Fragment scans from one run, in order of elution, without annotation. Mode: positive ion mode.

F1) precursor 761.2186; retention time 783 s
233.1728=1.00 117.0897=0.95 175.1338=0.80 445.2325=0.49 563.3699=0.44 737.4971=0.44 157.1220=0.44 291.2134=0.42 447.2879=0.41 505.3349=0.39 467.3089=0.39 621.4219=0.38 389.2545=0.35 679.4532=0.31

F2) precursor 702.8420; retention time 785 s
365.1334=1.00 226.9471=0.37 115.0741=0.34 117.0884=0.25 233.1720=0.20 307.2687=0.20 157.1192=0.19 291.2143=0.17 699.5480=0.16 389.2505=0.16 97.0659=0.15 621.4114=0.15 679.4533=0.14 302.2048=0.13

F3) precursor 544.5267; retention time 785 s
283.2630=1.00 337.1038=0.46 284.2643=0.34 338.1047=0.19 95.0926=0.12 205.1168=0.08 229.1547=0.08 159.1145=0.07 262.2478=0.07 216.9227=0.07 171.1147=0.07 124.0661=0.06 341.1973=0.06 404.9507=0.06

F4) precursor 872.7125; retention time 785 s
309.2778=1.00 310.2822=0.22 872.7171=0.17 870.5970=0.08 868.7314=0.06 213.1638=0.06 531.4380=0.05 429.2573=0.05 430.9066=0.05 157.1167=0.05 273.2621=0.05 181.1564=0.05 822.9006=0.04 279.2338=0.04

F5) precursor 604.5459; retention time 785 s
255.2317=1.00 365.1312=0.66 283.2632=0.41 256.2314=0.38 297.2762=0.38 261.1095=0.37 291.1895=0.23 158.9695=0.16 209.0797=0.15 366.1286=0.14 311.2958=0.13 123.0786=0.11 337.1060=0.10 133.0952=0.09

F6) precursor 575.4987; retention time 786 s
337.1047=1.00 575.4995=0.77 261.1074=0.68 365.1353=0.46 366.1439=0.24 226.9518=0.12 338.1108=0.11 263.1517=0.07 466.3018=0.07 164.9210=0.06 171.0177=0.06 478.4085=0.06 269.8622=0.06 295.8905=0.05

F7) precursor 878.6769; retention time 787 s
309.2787=1.00 878.6686=0.67 310.2787=0.33 876.7402=0.22 421.3488=0.14 582.3751=0.13 233.1187=0.13 164.1159=0.12 875.7201=0.12 233.1502=0.12 77.0402=0.11 366.1388=0.11 117.0895=0.11 343.2475=0.10

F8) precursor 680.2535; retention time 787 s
365.1353=1.00 337.1038=0.41 366.1379=0.23 338.1071=0.10 367.1400=0.03

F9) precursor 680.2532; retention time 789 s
365.1340=1.00 337.1024=0.45 366.1370=0.19 338.1061=0.09 367.1382=0.03

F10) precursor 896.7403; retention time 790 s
283.2603=1.00 896.7408=0.47 284.2646=0.17 365.1367=0.13 268.9556=0.12 175.1483=0.12 327.2903=0.12 352.8969=0.11 116.0780=0.10 362.9180=0.10 215.1047=0.09 226.9516=0.09 597.3995=0.09 306.2379=0.09

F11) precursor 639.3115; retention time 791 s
325.1994=1.00 337.1031=0.62 226.9522=0.14 326.1998=0.13 338.1103=0.12 637.5142=0.10 365.1312=0.08 364.9601=0.07 354.3148=0.07 243.9428=0.07 252.8912=0.07 637.5716=0.07 133.0981=0.07 310.3126=0.07

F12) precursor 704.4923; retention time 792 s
365.1350=1.00 226.9520=0.14 233.1739=0.11 163.0753=0.09 366.1369=0.08 447.2866=0.08 117.0921=0.07 175.1339=0.07 215.1420=0.07 679.4560=0.07 506.3362=0.06 291.2090=0.06 409.2653=0.05 370.2238=0.05

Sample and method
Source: Homo sapiens
Instrument: maXis
Study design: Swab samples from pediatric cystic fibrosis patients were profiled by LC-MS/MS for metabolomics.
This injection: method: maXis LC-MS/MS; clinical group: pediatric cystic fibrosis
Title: Pediatric CF samples
Tags: Cystic fibrosis, pediatric
